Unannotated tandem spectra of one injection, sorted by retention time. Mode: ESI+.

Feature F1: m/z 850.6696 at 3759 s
Mass	184.0296	538.5304	551.5281	667.6967	709.7205	710.4882	763.6315	790.7390	791.7422	792.3955	832.8574
norm. int.	0.88	0.02	0.02	0.07	1.00	0.03	0.03	0.48	0.81	0.03	0.05

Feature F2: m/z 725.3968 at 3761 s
Mass	333.3424	340.0472	350.7703	351.4135	361.3969	364.2869	365.3800	594.8068	600.6877	608.9418	651.6908	666.7421	669.7288	689.8192	706.6754	707.7142	708.4457
norm. int.	0.26	0.31	0.06	1.00	0.03	0.13	0.04	0.08	0.02	0.03	0.03	0.03	0.11	0.02	0.14	0.26	0.59

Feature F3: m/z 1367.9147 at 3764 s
Mass	660.9062	667.6008	729.5825	733.6071	735.7720	758.0437	759.8164	769.6592	774.9144	783.8612	810.8479	824.9392	860.0485	912.8701	1096.0439	1132.1368	1165.2166	1166.2382	1294.3617	1308.1233	1309.3676	1332.3872	1334.4749	1336.2316	1338.4775	1349.6018	1350.2476	1351.1002
norm. int.	0.32	0.37	0.37	0.37	0.36	0.31	0.32	0.46	0.66	0.40	0.43	0.31	0.33	0.45	0.50	0.33	0.41	0.32	0.41	0.36	1.00	0.51	0.60	0.32	0.65	0.62	0.99	0.35

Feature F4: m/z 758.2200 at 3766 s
Mass	149.0448	167.0554	184.0732	221.0841	225.0428	239.0947	281.0511	285.0095	295.1029	299.0617	341.0177	344.9763	355.0698	359.0285	367.3209	415.0364	429.0887	475.0032	503.1071
norm. int.	0.21	0.06	1.00	0.15	0.11	0.10	0.26	0.04	0.03	0.44	0.14	0.05	0.22	0.29	0.02	0.26	0.15	0.03	0.06

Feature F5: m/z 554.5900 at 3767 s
Mass	145.0647	155.1167	158.0464	173.0565	193.2211	201.0973	219.1335	243.1974	255.3090	283.2838	297.3685	479.5669	493.9400	501.6120	508.5653	518.6721	535.8281	536.7538	537.6248
norm. int.	0.03	0.02	0.03	0.20	0.02	0.74	0.06	0.02	0.03	0.03	0.03	0.13	0.02	0.09	0.03	0.04	0.13	0.31	1.00

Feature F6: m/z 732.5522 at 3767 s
Mass	184.0555	184.8163	339.3317	340.3272	341.3364	364.3482	392.3672	393.3641	394.3462	420.3895	591.6805	671.6857	672.7394	675.6235	676.6532	695.8245	696.8433	697.7622	713.7900	714.7917	715.7507
norm. int.	1.00	0.04	0.05	0.05	0.05	0.03	0.35	0.24	0.07	0.14	0.45	0.02	0.03	0.09	0.07	0.03	0.02	0.03	0.17	0.25	0.07

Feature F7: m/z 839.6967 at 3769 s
Mass	184.0193	654.6882	656.6971	698.7462	762.6906	779.7931	780.6909	781.3970	792.6365	821.1283	821.8489
norm. int.	0.32	0.13	0.08	0.02	0.03	0.15	1.00	0.05	0.04	0.02	0.15

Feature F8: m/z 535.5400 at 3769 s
Mass	123.0718	255.2097	268.3185	269.2939	284.2998	297.3034	311.3460	325.4005	339.4058	353.3892	367.3922	381.3911	395.4292	423.4343	451.4832	465.6599	479.5671	485.5605	493.5924	499.6110	503.3602	506.6548	507.6851	516.7292	517.6068	518.5478	519.3209
norm. int.	0.02	0.02	0.03	0.03	0.04	0.02	0.03	0.03	0.07	0.04	0.03	0.02	0.03	0.03	0.05	0.02	0.04	0.05	0.04	0.14	0.08	0.02	0.02	0.09	1.00	0.07	0.05

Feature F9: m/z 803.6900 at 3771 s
Mass	184.0151	184.9924	185.9943	662.8068	743.7736	760.7389	785.8199
norm. int.	1.00	0.31	0.10	0.03	0.02	0.02	0.40

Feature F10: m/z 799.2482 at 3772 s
Mass	184.0178	185.0062	616.7234	659.6523	660.3558	739.9803	740.6659	741.6973	742.7958	756.6483	757.7288	781.8849	782.9070
norm. int.	0.85	0.05	0.03	1.00	0.03	0.04	0.18	0.20	0.05	0.05	0.15	0.26	0.12

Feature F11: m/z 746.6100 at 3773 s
Mass	184.0641	605.6580	606.4584	728.8229
norm. int.	0.46	1.00	0.04	0.06

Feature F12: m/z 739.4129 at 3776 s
Mass	340.0296	347.3741	365.3564	370.4203	371.1982	378.4188	379.3463	592.7836	608.7756	614.6693	615.7426	622.6851	679.6002	681.7061	683.6407	695.5365	720.7616	721.8009	722.4740
norm. int.	0.18	0.30	0.92	1.00	0.03	0.03	0.02	0.02	0.25	0.02	0.03	0.05	0.02	0.02	0.04	0.03	0.07	0.24	0.42

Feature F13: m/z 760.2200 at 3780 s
Mass	149.0447	167.0554	184.0731	221.0840	225.0427	239.0945	281.0510	282.0515	283.0482	299.0616	300.0621	301.0588	341.0177	342.0181	343.0159	355.0696	356.0699	357.0672	359.0283	360.0286	361.0258	415.0359	416.0365	417.0344	429.0889	430.0894	431.0864	505.1055
norm. int.	0.33	0.11	1.00	0.22	0.17	0.15	0.33	0.11	0.15	0.56	0.18	0.28	0.14	0.06	0.11	0.22	0.11	0.19	0.25	0.13	0.22	0.20	0.12	0.26	0.09	0.09	0.16	0.10

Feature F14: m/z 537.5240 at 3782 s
Mass	127.1360	141.1284	155.0944	169.1693	183.1400	225.2297	263.3063	268.3189	281.2663	282.2430	284.3087	285.3490	297.3128	299.3644	503.3363	504.2161	508.6996	518.6534	520.0095	520.7319
norm. int.	0.02	0.06	0.04	0.03	0.02	0.09	0.07	0.05	0.38	0.21	0.03	0.02	0.07	0.03	0.02	0.23	0.03	0.14	1.00	0.03

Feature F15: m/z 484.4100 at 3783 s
Mass	170.1902	171.1937	226.2527	227.2564	232.1692	255.2873	268.2994	297.3339	353.3957	465.5225	484.4141
norm. int.	0.01	0.01	0.01	0.01	0.15	0.01	0.01	0.01	0.01	0.02	1.00

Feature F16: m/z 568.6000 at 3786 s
Mass	95.0857	109.1013	239.2370	240.2402	267.2684	268.2717	269.2748	282.2791	295.2996	296.3309	298.3110	300.2901	300.3261	301.3293	312.3263	549.5786	550.5939	568.6021
norm. int.	0.01	0.01	0.01	0.01	0.26	0.31	0.07	0.01	0.01	0.06	0.01	0.02	0.04	0.02	0.02	0.01	0.02	1.00

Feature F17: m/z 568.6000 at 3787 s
Mass	239.2548	267.3239	268.2755	269.2249	295.3167	296.3424	300.3474	301.3355	312.3528	532.6404	549.6842	550.6900
norm. int.	0.03	0.94	1.00	0.13	0.03	0.08	0.20	0.16	0.13	0.03	0.07	0.13

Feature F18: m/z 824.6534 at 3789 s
Mass	184.0399	641.7494	683.7023	764.7822	765.7227	766.5383	806.9008	807.7719
norm. int.	0.38	0.04	0.18	0.34	1.00	0.03	0.04	0.02

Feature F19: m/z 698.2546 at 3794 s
Mass	147.0655	149.0449	167.0555	207.0320	209.0116	221.0843	225.0429	227.0220	239.0948	281.0512	285.0096	295.1032	299.0618	311.2946	312.2976	313.1138	355.0698	359.0292	369.1219
norm. int.	0.03	0.63	0.20	0.06	0.03	1.00	0.88	0.04	0.65	0.33	0.02	0.44	0.53	0.05	0.03	0.08	0.12	0.03	0.20

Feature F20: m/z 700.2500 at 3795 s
Mass	149.0447	150.0436	151.0415	167.0552	221.0840	222.0845	223.0804	225.0426	226.0427	227.0386	239.0945	240.0953	241.0912	281.0507	282.0513	283.0482	295.1028	296.1036	297.1001	299.0615	300.0622	301.0585	313.1141	355.0693	357.0673	369.1213	370.1229	371.1196
norm. int.	0.83	0.11	0.14	0.23	1.00	0.25	0.29	0.93	0.24	0.29	0.64	0.18	0.24	0.22	0.10	0.14	0.30	0.13	0.21	0.42	0.19	0.25	0.07	0.07	0.07	0.13	0.06	0.13

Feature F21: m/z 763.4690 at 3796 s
Mass	95.0854	109.1013	124.9995	146.9812	149.0446	151.0404	184.0729	185.0766	186.0773	640.5945
norm. int.	0.03	0.02	0.05	0.05	0.04	0.02	1.00	0.22	0.11	0.06

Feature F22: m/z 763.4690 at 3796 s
Mass	184.0346	184.9917	186.1241	280.9911	282.1837	283.0439	284.1513	285.1302	322.0226	323.1172	378.3908	389.4486	390.4580	408.4718	432.1363	506.2847	507.2078	508.2368	509.1724	579.7469	623.6281	640.7826	703.8071	707.7380	745.7490	746.8817	747.5898	748.6316
norm. int.	0.69	0.17	0.06	0.03	0.03	0.06	0.03	0.03	0.29	0.09	0.05	0.19	0.46	1.00	0.03	0.04	0.08	0.04	0.03	0.10	0.23	0.46	0.02	0.02	0.15	0.40	0.38	0.02

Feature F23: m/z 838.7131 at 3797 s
Mass	184.0085	653.6621	655.5895	658.7377	697.7109	761.6465	778.8878	779.7208	780.8230	791.6578	820.8203	821.7247
norm. int.	0.14	0.39	0.10	0.05	0.20	0.05	0.09	1.00	0.03	0.13	0.33	0.02

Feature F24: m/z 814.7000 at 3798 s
Mass	184.0245	185.0374	629.7278	634.8317	673.7739	796.7638	797.9358
norm. int.	1.00	0.14	0.22	0.04	0.16	0.61	0.02

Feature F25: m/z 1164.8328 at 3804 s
Mass	538.4396	540.4821	555.5333	556.4741	557.6017	559.5057	560.4750	562.4906	568.6968	576.5231	579.6152	581.5572	587.6396	588.3235	590.5446	604.3912	660.9672	804.7946	908.8553	1057.2898	1077.8488	1105.2743	1129.2836	1129.9958	1131.4576	1146.3523	1147.1263	1148.2476
norm. int.	0.31	0.33	0.19	0.18	0.20	0.32	0.24	0.78	0.15	0.26	0.18	0.20	0.33	0.25	0.35	0.22	0.19	0.17	0.13	0.15	0.34	0.27	0.26	0.21	0.15	0.38	1.00	0.15

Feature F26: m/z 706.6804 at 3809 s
Mass	184.0349	185.0344	392.4614	407.3960	409.4527	434.3457	450.4971	453.3872	520.7177	521.7166	565.6304	579.4481	580.5632	601.6974	630.0571	630.7490	646.7153	648.1674	648.7908	649.6375	650.7164	660.6693	670.7518	671.7925	674.8134	687.8676	688.8269	689.8522
norm. int.	1.00	0.07	0.05	0.07	0.05	0.04	0.05	0.05	0.07	0.05	0.22	0.73	0.68	0.05	0.06	0.48	0.12	0.20	0.82	0.08	0.07	0.05	0.05	0.19	0.05	0.27	0.78	0.42

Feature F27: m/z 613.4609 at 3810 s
Mass	118.1227	264.2686	265.2719	296.3313	328.3210	356.3526	370.3678	384.3839	389.2114	398.3995	412.4143	426.4305	445.2738	482.5301	483.3260	496.5457	500.3287	501.3358	539.3877	550.5917	556.3945	557.3991	613.4621
norm. int.	0.02	0.93	0.51	0.03	0.02	0.03	0.03	0.05	0.09	0.03	0.03	0.02	0.85	0.09	0.04	0.24	0.23	1.00	0.14	0.10	0.02	0.84	0.29

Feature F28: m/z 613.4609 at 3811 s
Mass	264.2938	265.2655	356.3116	366.4346	445.3503	496.6631	500.6757	501.4348	539.4977	550.7463	556.6046	557.4607	558.1947	594.7210	595.7271
norm. int.	0.50	0.13	0.02	0.03	0.04	0.11	0.03	0.28	0.02	0.10	0.04	1.00	0.05	0.08	0.05

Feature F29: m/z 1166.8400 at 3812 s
Mass	402.4326	463.4086	470.3308	500.3550	540.5486	542.4559	543.6138	544.5389	556.4675	558.3270	560.3668	627.7473	634.5288	840.8988	861.9500	915.7675	933.0082	941.9523	992.8875	1107.1813	1107.9597	1132.0842	1135.0917	1137.1637	1138.9847	1148.2678	1149.1428	1150.2247
norm. int.	0.11	0.16	0.16	0.12	0.15	0.28	0.17	0.11	0.12	0.21	0.13	0.14	0.12	0.11	0.11	0.12	0.17	0.15	0.12	0.34	0.10	0.11	0.18	0.29	0.16	0.30	1.00	0.15

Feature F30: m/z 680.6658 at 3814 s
Mass	356.4419	379.3882	383.3452	407.3736	409.4396	537.6667	575.6611	593.7592	603.6152	604.6846	617.6696	619.8032	620.7975	622.6765	623.7595	624.5428	644.9296	645.8245	648.6701	661.9011	662.7421	663.6880
norm. int.	0.02	0.03	0.08	0.05	0.06	0.02	0.05	0.15	0.05	0.19	0.03	0.04	0.04	0.38	0.04	0.14	0.05	0.10	0.04	0.17	1.00	0.33

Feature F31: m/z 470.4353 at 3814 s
Mass	469.7193	470.5576
norm. int.	0.11	1.00

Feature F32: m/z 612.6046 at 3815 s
Mass	264.3016	264.9589	355.1624	356.3018	357.1602	366.4450	593.7993	594.7715	595.7750
norm. int.	1.00	0.07	0.02	0.03	0.03	0.06	0.03	0.13	0.03

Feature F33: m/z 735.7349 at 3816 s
Mass	184.0471	185.0600	186.0163	479.5685	549.7223	550.6824	593.7048	594.7164	611.6864	630.8627	648.6877	674.9192	675.8499	677.8391	679.5852	689.4355	699.8293	700.7002	703.8080	716.9365	717.8173	718.7775
norm. int.	1.00	0.13	0.02	0.02	0.03	0.05	0.05	0.48	0.03	0.03	0.07	0.03	0.03	0.06	0.04	0.02	0.02	0.03	0.03	0.14	0.25	0.09

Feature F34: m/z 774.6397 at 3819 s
Mass	184.0319	184.7961	390.3021	632.8499	633.7361	755.8591	756.7816	757.8198
norm. int.	1.00	0.04	0.03	0.04	0.57	0.04	0.20	0.02

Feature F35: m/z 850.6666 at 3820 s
Mass	184.0383	184.8101	538.6453	667.7473	709.7449	790.7596	791.7487	807.8201	831.8783	832.9072
norm. int.	1.00	0.03	0.02	0.03	0.41	0.21	0.29	0.03	0.02	0.10

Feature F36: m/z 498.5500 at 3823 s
Mass	268.4292	269.4276	297.4739	479.7781
norm. int.	0.12	0.15	0.13	1.00

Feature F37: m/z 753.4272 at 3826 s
Mass	340.0145	361.4184	379.4252	392.3575	393.3317	697.5992	735.0155	736.3099
norm. int.	0.20	0.36	1.00	0.03	0.03	0.14	0.06	0.51

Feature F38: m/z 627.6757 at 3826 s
Mass	132.1381	496.5445	627.6797
norm. int.	0.20	1.00	0.05

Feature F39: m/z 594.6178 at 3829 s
Mass	239.2627	267.3215	268.2394	327.3932	534.6087	536.6976	548.7598	565.7580	566.7696	575.7980	576.7531	577.7037
norm. int.	0.33	0.83	0.04	0.16	0.06	0.03	0.02	0.08	0.05	0.11	1.00	0.10

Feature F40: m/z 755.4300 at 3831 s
Mass	340.1282	341.1162	342.0690	379.4243	380.4587	381.4540	614.6193	624.7536	657.7880	695.6517	696.5693	697.7728	698.5699	699.7437	735.9288	736.8344	737.8685	738.5260
norm. int.	0.17	0.11	0.15	1.00	0.49	0.66	0.03	0.07	0.02	0.03	0.03	0.02	0.02	0.02	0.03	0.07	0.42	0.77

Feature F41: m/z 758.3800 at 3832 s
Mass	149.0447	184.0731	221.0837	281.0508	299.0614	339.2892	341.0176	355.0692	359.0283	367.3206	415.0361	420.3232	429.0883	758.3825
norm. int.	0.04	1.00	0.03	0.05	0.09	0.11	0.03	0.04	0.05	0.05	0.05	0.02	0.03	0.22

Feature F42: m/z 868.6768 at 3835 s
Mass	184.0326	184.7958	498.6517	630.7124	661.7932	683.7771	727.8188	728.8356	755.8970	756.8499	781.6080	808.8871	809.7021	810.8438	825.0966	832.6904	849.9626	850.9323	851.8241
norm. int.	1.00	0.04	0.56	0.02	0.02	0.17	0.02	0.03	0.03	0.02	0.05	0.04	0.06	0.04	0.02	0.03	0.06	0.14	0.04

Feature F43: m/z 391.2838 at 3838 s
Mass	71.0594	113.0627	148.9734	166.9690	251.1167	261.0013	279.0934	373.3088
norm. int.	0.06	0.23	0.81	0.16	0.02	0.20	1.00	0.08

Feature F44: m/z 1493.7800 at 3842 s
Mass	622.5315	686.2823	706.5410	732.6354	734.6238	789.5747	809.7644	821.4313	853.8749	866.7549	868.8510	877.6002	891.6575	893.0140	894.8672	915.8853	919.7369	920.4752	948.0175	958.2657	1230.2894	1262.3988	1415.0511	1434.3623	1435.2681	1458.1588	1475.3507	1476.2972
norm. int.	0.16	0.15	0.20	0.17	0.19	0.23	0.18	0.17	0.17	0.17	0.15	0.33	0.31	0.23	0.30	0.20	0.15	0.17	0.18	0.22	0.22	0.23	0.18	0.40	0.16	0.53	0.55	1.00

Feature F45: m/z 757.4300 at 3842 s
Mass	184.0683	340.1723	342.1085	343.0893	364.4084	368.3697	380.4467	381.4572	382.4109	392.4131	573.6609	615.7386	616.7982	617.5984	625.8406	685.7822	697.0375	697.7031	698.6169	699.7909	701.7816	711.9701	713.9977	714.7469	721.9785	738.7876	739.8351	740.5101
norm. int.	0.19	0.03	0.19	0.11	0.04	0.03	0.47	0.82	0.15	0.04	0.03	0.05	0.08	0.03	0.08	0.03	0.03	0.15	0.14	0.05	0.06	0.03	0.03	0.04	0.07	0.45	1.00	0.71

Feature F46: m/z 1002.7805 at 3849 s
Mass	266.9655	549.6464	550.6438	578.6638	603.7616	605.7499	609.6339	618.6426	629.6467	642.7938	660.8049	700.8109	792.7734	822.9926	871.0959	915.1188	927.4287	929.0426	936.9465	942.7943	944.0273	944.9983	959.2426	966.9362	967.9375	970.9115	984.9614	986.1481
norm. int.	0.03	0.04	0.03	0.05	0.02	0.02	0.02	0.02	0.05	0.05	0.40	0.02	0.02	0.05	0.03	0.03	0.03	0.03	0.02	0.09	0.03	0.04	0.03	0.06	0.06	0.03	1.00	0.06

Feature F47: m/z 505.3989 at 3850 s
Mass	109.0994	123.0563	139.1673	151.1517	165.0241	179.2190	193.2361	211.1892	221.2397	235.2832	267.2596	281.2778	283.2312	295.3596	306.3521	337.3960	365.4512	407.5026	417.4501	433.4231	445.5295	447.5371	459.5484	461.5374	463.5633	473.5109	475.7222	488.5287
norm. int.	0.48	0.67	0.26	1.00	0.51	0.60	0.56	0.29	0.28	0.27	0.44	0.44	0.31	0.27	0.50	0.55	0.46	0.58	0.26	0.44	0.44	0.30	0.86	0.24	0.24	0.54	0.29	1.00

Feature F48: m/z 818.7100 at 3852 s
Mass	124.9997	184.0732	185.0768	186.0774
norm. int.	0.04	1.00	0.27	0.17

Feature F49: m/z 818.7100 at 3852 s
Mass	184.0010	184.9883	186.0282	355.1333	759.7625	799.8591	800.8326
norm. int.	1.00	0.34	0.20	0.02	0.02	0.03	0.45

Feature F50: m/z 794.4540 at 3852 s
Mass	184.0730	252.2680	264.2682	282.2787	368.3883	614.6240	616.6375	632.6334
norm. int.	0.39	0.11	1.00	0.11	0.02	0.02	0.04	0.03

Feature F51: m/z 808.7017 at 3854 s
Mass	146.9818	184.0734	252.2687	264.2688	265.2722	266.2844	278.2843	279.2878	282.2793	292.3000	296.2949	382.4045	616.6392	626.5854	628.6387	630.6552	646.6497
norm. int.	0.02	0.35	0.13	1.00	0.09	0.09	0.70	0.07	0.12	0.03	0.08	0.03	0.02	0.02	0.03	0.07	0.04

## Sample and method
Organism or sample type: Homo sapiens
MS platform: LTQ Orbitrap Velos
Study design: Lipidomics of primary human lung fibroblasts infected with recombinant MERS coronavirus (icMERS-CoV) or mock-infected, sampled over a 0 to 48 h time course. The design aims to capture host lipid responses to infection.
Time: 48 h
Treatment: mock infection (control)
Material: primary lung fibroblasts
Method: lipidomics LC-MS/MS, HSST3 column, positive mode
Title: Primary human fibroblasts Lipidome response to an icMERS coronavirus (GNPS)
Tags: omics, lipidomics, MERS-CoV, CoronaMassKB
